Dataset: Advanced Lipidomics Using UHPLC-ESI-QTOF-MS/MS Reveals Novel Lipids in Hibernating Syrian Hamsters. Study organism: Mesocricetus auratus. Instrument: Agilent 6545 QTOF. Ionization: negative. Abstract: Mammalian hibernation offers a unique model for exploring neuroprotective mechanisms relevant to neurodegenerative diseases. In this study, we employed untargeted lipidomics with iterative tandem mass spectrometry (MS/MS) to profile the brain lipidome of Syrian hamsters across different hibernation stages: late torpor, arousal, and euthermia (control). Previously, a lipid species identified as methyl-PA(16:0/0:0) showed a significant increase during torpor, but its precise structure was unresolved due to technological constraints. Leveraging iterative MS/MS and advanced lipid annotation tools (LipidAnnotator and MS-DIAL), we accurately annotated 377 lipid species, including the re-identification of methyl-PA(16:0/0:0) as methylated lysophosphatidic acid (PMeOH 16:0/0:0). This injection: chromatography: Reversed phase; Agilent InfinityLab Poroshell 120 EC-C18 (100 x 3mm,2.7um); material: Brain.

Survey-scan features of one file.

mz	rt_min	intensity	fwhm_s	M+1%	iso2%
942.485	6.38	1.2e3	7	65	-
931.494	6.39	2.3e3	13	97	-
932.999	6.39	6.6e2	6	-	-
942.987	6.40	1.3e3	6	61	-
983.992	6.40	6.0e2	19	-	-
932.498	6.42	1.4e3	12	-	-
178.944	6.43	6.0e2	4	-	-
779.591	6.44	8.7e2	6	-	-
669.530	6.46	9.2e2	7	60	-
815.483	6.47	6.6e2	5	53	-
147.004	6.48	1.1e3	59	-	-
379.358	6.48	1.3e3	5	34	-
454.398	6.48	5.8e2	11	-	-
972.998	6.50	8.1e2	6	-	-
972.497	6.53	7.3e2	6	-	-
117.019	6.55	6.4e2	8	-	-
798.528	6.55	7.2e2	4	-	-
767.497	6.56	6.5e2	5	51	-
392.352	6.57	2.1e3	6	37	-
741.468	6.57	9.2e2	5	-	-
625.462	6.59	7.6e2	6	44	-
992.532	6.59	6.2e2	5	-	-
848.556	6.60	2.1e3	5	53	-
888.548	6.61	3.8e3	5	49	-
453.394	6.61	1.4e3	34	-	-
970.550	6.61	1.3e3	6	62	-
695.546	6.62	6.6e2	10	-	-
654.530	6.63	9.4e2	5	-	-
890.552	6.63	7.3e2	7	-	-
657.504	6.63	6.2e2	4	-	-
469.298	6.63	8.1e2	8	-	-
180.975	6.65	7.9e2	39	-	-
545.384	6.68	1.2e3	6	37	-
685.525	6.69	1.1e3	12	56	-
832.561	6.70	1.6e3	5	-	-
874.571	6.71	7.0e2	7	-	-
747.496	6.72	1.0e3	6	58	-
791.484	6.72	9.7e2	5	44	-
686.484	6.72	1.6e3	6	31	-
170.833	6.73	6.2e2	10	-	-
